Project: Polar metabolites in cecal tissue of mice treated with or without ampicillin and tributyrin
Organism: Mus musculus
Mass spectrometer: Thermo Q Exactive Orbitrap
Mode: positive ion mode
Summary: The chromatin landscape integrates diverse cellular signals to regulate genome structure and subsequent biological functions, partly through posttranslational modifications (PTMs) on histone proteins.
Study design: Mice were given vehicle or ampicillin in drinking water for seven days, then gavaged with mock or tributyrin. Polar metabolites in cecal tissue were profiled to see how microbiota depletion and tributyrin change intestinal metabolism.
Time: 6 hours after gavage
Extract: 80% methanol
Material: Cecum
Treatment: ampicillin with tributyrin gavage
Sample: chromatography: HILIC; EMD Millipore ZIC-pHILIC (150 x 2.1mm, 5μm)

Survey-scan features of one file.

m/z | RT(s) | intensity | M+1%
408.186 | 506 | 1.5e5 | -
136.993 | 506 | 1.5e5 | -
110.035 | 506 | 9.6e4 | -
155.107 | 506 | 8.9e4 | -
157.097 | 506 | 8.6e4 | -
639.156 | 506 | 7.4e4 | 35
114.055 | 508 | 2.1e5 | -
188.128 | 508 | 8.3e4 | -
496.304 | 508 | 1.2e5 | 28
661.139 | 508 | 8.9e4 | 37
166.072 | 509 | 5.1e5 | -
58.065 | 509 | 2.3e5 | -
158.154 | 509 | 1.2e5 | -
137.099 | 509 | 1.1e5 | -
541.075 | 510 | 3.1e5 | 28
525.101 | 510 | 2.9e5 | 28
656.182 | 510 | 1.1e5 | 28
195.088 | 511 | 2.3e5 | -
149.082 | 511 | 2.3e5 | -
224.139 | 511 | 2.0e5 | -
77.079 | 511 | 1.8e5 | -
311.160 | 511 | 1.7e5 | -
108.048 | 511 | 1.0e5 | -
156.077 | 511 | 8.6e4 | -
89.071 | 511 | 7.0e4 | -
484.302 | 512 | 3.0e5 | 25
684.356 | 512 | 1.7e5 | -
170.081 | 513 | 3.4e5 | -
395.202 | 513 | 3.0e5 | 24
259.129 | 513 | 2.3e5 | -
200.128 | 513 | 2.2e5 | -
203.103 | 513 | 1.8e5 | -
143.118 | 513 | 1.7e5 | -
191.111 | 513 | 1.7e5 | -
117.102 | 513 | 9.5e4 | -
88.050 | 513 | 9.4e4 | -
225.123 | 513 | 9.2e4 | -
276.181 | 513 | 8.2e4 | -
146.060 | 513 | 7.9e4 | -
219.170 | 513 | 7.9e4 | -
243.134 | 513 | 6.9e4 | -
653.171 | 514 | 2.6e5 | 34
606.182 | 514 | 1.1e5 | 34
200.176 | 515 | 2.5e5 | -
160.133 | 515 | 1.9e5 | -
210.076 | 515 | 1.3e5 | -
191.081 | 515 | 6.9e4 | -
446.294 | 515 | 8.0e4 | 30
176.092 | 517 | 5.2e5 | -
182.027 | 517 | 4.1e5 | -
114.055 | 517 | 3.3e5 | -
134.081 | 519 | 5.3e5 | 7
192.065 | 519 | 4.2e5 | 14
168.066 | 519 | 3.9e5 | -
116.143 | 519 | 1.4e5 | -
245.059 | 519 | 1.3e5 | -
182.118 | 519 | 1.1e5 | -
155.118 | 519 | 1.0e5 | -
283.108 | 519 | 9.4e4 | -
207.080 | 519 | 7.9e4 | -
328.139 | 519 | 7.5e4 | -
139.123 | 521 | 3.9e5 | -
276.196 | 521 | 3.4e5 | 24
186.076 | 521 | 2.8e5 | -
88.112 | 521 | 2.3e5 | -
130.050 | 521 | 1.3e5 | -
164.074 | 521 | 1.2e5 | -
148.060 | 521 | 1.1e5 | -
365.192 | 521 | 9.7e4 | -
342.202 | 521 | 7.5e4 | -
147.065 | 521 | 7.4e4 | -
159.085 | 521 | 7.0e4 | -
180.102 | 521 | 6.8e4 | -
439.357 | 521 | 7.6e4 | 34
85.028 | 523 | 2.6e5 | -
164.092 | 523 | 1.5e5 | -
70.065 | 523 | 7.9e4 | -
84.044 | 523 | 7.4e4 | -
591.354 | 523 | 6.9e4 | 32
144.982 | 525 | 5.0e5 | -
114.091 | 525 | 4.1e5 | -
106.086 | 525 | 3.5e5 | -
146.980 | 525 | 2.3e5 | -
242.158 | 525 | 2.2e5 | -
144.066 | 525 | 2.1e5 | -
228.196 | 525 | 1.3e5 | -
230.102 | 525 | 1.2e5 | -
120.065 | 525 | 8.8e4 | -
116.107 | 525 | 8.7e4 | -
231.113 | 525 | 8.0e4 | -
215.103 | 525 | 7.2e4 | -
250.080 | 525 | 7.0e4 | -
512.268 | 525 | 1.9e5 | 31
490.338 | 525 | 1.2e5 | 30
515.197 | 525 | 9.1e4 | 34
547.305 | 525 | 8.4e4 | 28
754.312 | 525 | 7.9e4 | 49
191.085 | 526 | 2.4e5 | -
98.071 | 526 | 1.0e5 | -
224.092 | 526 | 1.0e5 | -
115.069 | 526 | 8.7e4 | -
529.295 | 527 | 1.6e5 | 33
596.256 | 527 | 7.2e4 | 34
58.065 | 528 | 6.0e5 | -
136.112 | 528 | 3.6e5 | -
113.047 | 528 | 1.1e5 | -
278.160 | 528 | 8.7e4 | -
190.098 | 528 | 7.3e4 | -
158.081 | 530 | 7.2e5 | -
232.118 | 530 | 5.9e5 | -
226.082 | 530 | 4.0e5 | -
172.133 | 530 | 3.4e5 | -
260.161 | 530 | 3.0e5 | -
157.170 | 530 | 2.9e5 | -
150.077 | 530 | 2.2e5 | -
287.127 | 530 | 2.1e5 | -
60.081 | 530 | 1.9e5 | -
129.138 | 530 | 1.6e5 | -
170.117 | 530 | 1.4e5 | -
227.102 | 530 | 1.3e5 | -
129.066 | 530 | 9.1e4 | -
168.077 | 530 | 8.3e4 | -
226.107 | 530 | 7.0e4 | -
132.065 | 532 | 4.7e5 | -
186.112 | 532 | 3.8e5 | -
60.045 | 532 | 3.7e5 | -
212.103 | 532 | 3.6e5 | -
163.133 | 532 | 3.0e5 | -
240.142 | 532 | 1.4e5 | -
279.134 | 532 | 1.4e5 | -
206.045 | 532 | 1.3e5 | -
178.123 | 532 | 8.5e4 | -
439.186 | 533 | 1.6e5 | -
501.208 | 533 | 1.6e5 | 23
127.073 | 534 | 8.2e5 | -
132.102 | 534 | 4.4e5 | -
74.096 | 534 | 2.7e5 | -
300.144 | 534 | 1.5e5 | -
222.020 | 534 | 1.5e5 | -
204.027 | 534 | 1.1e5 | -
226.180 | 534 | 9.6e4 | -
298.148 | 534 | 9.0e4 | -
138.034 | 536 | 3.4e5 | -
172.116 | 536 | 3.1e5 | -
245.113 | 536 | 1.2e5 | -
115.123 | 536 | 1.2e5 | -
272.113 | 536 | 1.1e5 | -
102.055 | 536 | 9.0e4 | -
225.087 | 536 | 8.8e4 | -
175.054 | 536 | 8.0e4 | -
124.039 | 536 | 7.7e4 | -
101.115 | 536 | 7.5e4 | -
315.158 | 536 | 7.4e4 | -
88.021 | 538 | 5.7e5 | -
162.076 | 538 | 3.3e5 | -
58.064 | 538 | 2.5e5 | -
246.109 | 538 | 2.4e5 | -
349.143 | 538 | 2.4e5 | -
102.091 | 538 | 2.3e5 | -
143.154 | 538 | 2.0e5 | -
160.097 | 538 | 1.9e5 | -
182.081 | 538 | 1.9e5 | -
187.108 | 538 | 1.6e5 | -
143.081 | 538 | 1.3e5 | -
70.065 | 538 | 8.8e4 | -
72.975 | 540 | 7.9e5 | -
159.113 | 540 | 6.0e5 | -
297.145 | 540 | 4.0e5 | -
84.055 | 540 | 3.7e5 | -
173.092 | 540 | 3.1e5 | -
79.021 | 540 | 2.6e5 | -
234.077 | 540 | 2.6e5 | -
152.071 | 540 | 2.4e5 | -
162.112 | 540 | 2.3e5 | -
313.140 | 540 | 2.1e5 | -
254.102 | 540 | 1.7e5 | -
244.111 | 540 | 1.5e5 | -
126.066 | 540 | 1.3e5 | -
256.165 | 540 | 1.1e5 | -
478.240 | 540 | 1.7e5 | 24
839.061 | 540 | 1.3e5 | -
172.097 | 542 | 6.4e5 | -
152.107 | 542 | 4.3e5 | -
95.060 | 542 | 1.6e5 | -
244.191 | 542 | 1.4e5 | -
74.060 | 542 | 1.2e5 | -
839.463 | 542 | 3.3e5 | 9
839.663 | 542 | 2.8e5 | -
839.262 | 542 | 2.6e5 | 25
839.863 | 542 | 2.2e5 | -
512.323 | 542 | 2.1e5 | 30
840.064 | 542 | 1.2e5 | -
458.196 | 542 | 1.1e5 | -
661.404 | 542 | 9.0e4 | 42
148.097 | 544 | 2.1e5 | -
507.114 | 544 | 1.9e5 | 26
498.260 | 544 | 1.4e5 | 35
550.214 | 544 | 1.0e5 | 24
501.181 | 544 | 8.1e4 | 28
774.224 | 544 | 7.1e4 | 38
604.327 | 544 | 7.1e4 | 32
103.054 | 545 | 7.5e5 | -
118.122 | 545 | 5.7e5 | -
149.060 | 545 | 5.5e5 | -
167.083 | 545 | 5.0e5 | -
207.113 | 545 | 4.7e5 | -
131.049 | 545 | 4.3e5 | -
250.051 | 545 | 3.9e5 | -
190.086 | 545 | 3.1e5 | -
107.049 | 545 | 3.0e5 | -
404.219 | 545 | 1.9e5 | -
77.038 | 545 | 1.5e5 | -
175.110 | 547 | 8.3e5 | -
145.049 | 547 | 5.7e5 | -
128.070 | 547 | 3.2e5 | -
189.124 | 547 | 2.3e5 | -
146.081 | 547 | 1.8e5 | -
298.115 | 547 | 1.3e5 | -
91.054 | 547 | 1.3e5 | -
587.159 | 548 | 7.7e5 | 26
603.133 | 548 | 3.1e5 | 25
730.256 | 548 | 7.3e4 | 34
204.028 | 549 | 3.3e5 | -
102.091 | 551 | 4.4e5 | -
118.044 | 551 | 2.6e5 | -
572.234 | 552 | 3.0e5 | 30
512.170 | 552 | 1.6e5 | -
59.068 | 553 | 2.2e5 | -
445.111 | 553 | 8.1e4 | 23
250.051 | 555 | 2.2e5 | -
610.360 | 555 | 2.4e5 | 39
263.197 | 557 | 7.9e5 | -
152.107 | 557 | 7.5e5 | -
104.107 | 557 | 6.4e5 | -
60.081 | 557 | 6.3e5 | -
118.045 | 557 | 3.6e5 | -
147.115 | 561 | 5.6e5 | -
203.103 | 561 | 2.2e5 | -
351.176 | 561 | 2.0e5 | -
538.250 | 561 | 2.6e5 | 25
138.116 | 563 | 4.4e5 | -
148.124 | 563 | 2.8e5 | -
166.107 | 563 | 1.6e5 | -
628.333 | 563 | 7.3e4 | 40
55.054 | 564 | 1.6e5 | -
520.273 | 565 | 1.6e5 | 30
839.663 | 565 | 1.5e5 | -
839.261 | 565 | 1.5e5 | -
852.391 | 565 | 1.4e5 | 45
740.240 | 565 | 1.0e5 | 35
770.250 | 565 | 9.9e4 | 40
749.332 | 565 | 9.5e4 | 39
602.311 | 565 | 7.0e4 | -
133.099 | 566 | 7.8e5 | -
172.116 | 566 | 3.2e5 | -
84.081 | 566 | 1.8e5 | -
264.134 | 566 | 1.6e5 | -
498.289 | 567 | 5.0e5 | 28
858.445 | 567 | 4.8e5 | 49
647.394 | 567 | 4.4e5 | 38
629.383 | 567 | 1.6e5 | 39
596.256 | 567 | 1.0e5 | -
568.189 | 567 | 8.7e4 | -
90.055 | 568 | 8.5e5 | -
202.119 | 568 | 8.0e5 | 11
132.066 | 568 | 4.0e5 | -
227.102 | 568 | 3.0e5 | -
87.093 | 568 | 2.3e5 | -
132.053 | 568 | 1.7e5 | -
480.278 | 568 | 5.1e5 | 29
728.240 | 568 | 1.1e5 | 31
616.281 | 568 | 1.0e5 | 21
186.112 | 570 | 4.5e5 | -
370.234 | 570 | 3.8e5 | -
245.150 | 570 | 3.6e5 | -
300.120 | 570 | 3.5e5 | -
194.129 | 570 | 2.2e5 | -
175.071 | 570 | 1.5e5 | -
296.089 | 570 | 1.4e5 | -
172.097 | 570 | 1.1e5 | -
70.065 | 570 | 8.9e4 | -
462.267 | 570 | 4.8e5 | 29
533.326 | 570 | 4.7e5 | 30
468.249 | 570 | 1.6e5 | 31
706.333 | 570 | 1.2e5 | 43
516.299 | 570 | 1.0e5 | 31
515.315 | 570 | 8.3e4 | 35
104.107 | 572 | 7.9e5 | -
218.139 | 572 | 2.3e5 | -
191.111 | 572 | 1.6e5 | -
72.975 | 574 | 5.4e5 | -
230.158 | 574 | 2.4e5 | -
158.118 | 574 | 2.0e5 | -
188.092 | 574 | 8.8e4 | -
515.355 | 574 | 2.4e5 | 33
482.235 | 574 | 1.8e5 | 21
615.180 | 574 | 9.1e4 | -
322.107 | 575 | 5.3e5 | -
372.151 | 575 | 4.3e5 | -
94.065 | 575 | 3.6e5 | -
270.085 | 575 | 2.3e5 | -
202.180 | 575 | 2.2e5 | -
146.081 | 575 | 2.2e5 | -
383.148 | 575 | 1.6e5 | -
298.097 | 575 | 1.4e5 | -
99.055 | 575 | 1.4e5 | -
182.056 | 575 | 1.3e5 | -
178.123 | 575 | 1.1e5 | -
226.180 | 575 | 8.3e4 | -
89.060 | 575 | 7.7e4 | -
274.140 | 575 | 7.5e4 | -
238.118 | 575 | 6.9e4 | -
230.102 | 575 | 6.9e4 | -
864.336 | 576 | 9.3e4 | 40
286.140 | 577 | 7.1e5 | -
138.043 | 577 | 7.1e5 | -
288.228 | 577 | 5.1e5 | 15
182.102 | 577 | 3.6e5 | -
395.202 | 577 | 2.6e5 | -
415.171 | 577 | 2.1e5 | -
182.081 | 577 | 1.6e5 | -
151.096 | 577 | 1.2e5 | -
147.065 | 577 | 1.2e5 | -
150.076 | 577 | 8.7e4 | -
101.071 | 577 | 8.2e4 | -
103.131 | 577 | 7.7e4 | -
98.071 | 577 | 7.0e4 | -
213.123 | 577 | 6.8e4 | -
442.165 | 578 | 2.4e5 | -
480.176 | 578 | 1.2e5 | 21
114.091 | 579 | 4.4e5 | -
165.076 | 579 | 4.1e5 | -
145.119 | 579 | 3.3e5 | -
135.101 | 579 | 3.0e5 | -
293.113 | 579 | 1.7e5 | -
178.072 | 579 | 1.3e5 | -
200.092 | 579 | 1.2e5 | -
142.086 | 579 | 1.0e5 | -
338.341 | 579 | 9.8e4 | -
119.070 | 579 | 8.4e4 | -
192.050 | 579 | 8.0e4 | -
373.154 | 579 | 8.0e4 | -
73.065 | 579 | 7.3e4 | -
245.113 | 579 | 7.1e4 | -
143.154 | 581 | 4.3e5 | -
255.134 | 581 | 2.1e5 | -
237.123 | 581 | 1.4e5 | -
125.107 | 581 | 1.3e5 | -
103.039 | 581 | 6.9e4 | -
500.249 | 581 | 1.5e5 | 24
536.185 | 581 | 8.8e4 | -
291.070 | 583 | 7.2e5 | 15
400.183 | 583 | 4.1e5 | 24
100.050 | 583 | 1.3e5 | -
192.087 | 583 | 1.3e5 | -
575.125 | 583 | 4.8e5 | 22
502.161 | 583 | 1.1e5 | -
381.187 | 585 | 2.9e5 | -
238.074 | 585 | 2.1e5 | -
263.124 | 585 | 1.8e5 | -
85.028 | 585 | 1.5e5 | -
191.164 | 585 | 1.5e5 | -
177.131 | 585 | 1.2e5 | -
234.134 | 585 | 9.9e4 | -
310.176 | 585 | 9.6e4 | -
196.080 | 585 | 8.7e4 | -
174.076 | 585 | 8.3e4 | -
55.054 | 585 | 7.8e4 | -
558.167 | 585 | 1.0e5 | -
171.076 | 587 | 3.0e5 | -
297.144 | 587 | 2.9e5 | -
87.093 | 587 | 2.4e5 | -
178.053 | 587 | 1.9e5 | -
305.124 | 587 | 1.3e5 | -
296.116 | 587 | 1.1e5 | -
88.103 | 587 | 1.0e5 | -
196.108 | 587 | 8.6e4 | -
303.155 | 589 | 8.0e5 | 15
72.976 | 589 | 4.8e5 | -
199.063 | 589 | 3.2e5 | -
174.124 | 589 | 3.1e5 | -
209.092 | 589 | 2.2e5 | -
115.075 | 589 | 1.1e5 | -
57.021 | 589 | 7.6e4 | -
226.118 | 589 | 7.0e4 | -
440.149 | 589 | 1.1e5 | 21
618.306 | 589 | 9.2e4 | 35
728.240 | 589 | 8.2e4 | 41
549.124 | 589 | 8.1e4 | -
710.230 | 589 | 7.1e4 | 34
133.099 | 590 | 8.4e5 | -
328.139 | 590 | 8.0e5 | 21
258.108 | 590 | 5.0e5 | -
126.066 | 590 | 2.9e5 | -
195.123 | 590 | 1.1e5 | -
74.087 | 590 | 1.1e5 | -
343.189 | 590 | 1.1e5 | -
311.121 | 590 | 1.0e5 | -
203.139 | 590 | 9.5e4 | -
422.213 | 590 | 8.7e4 | -
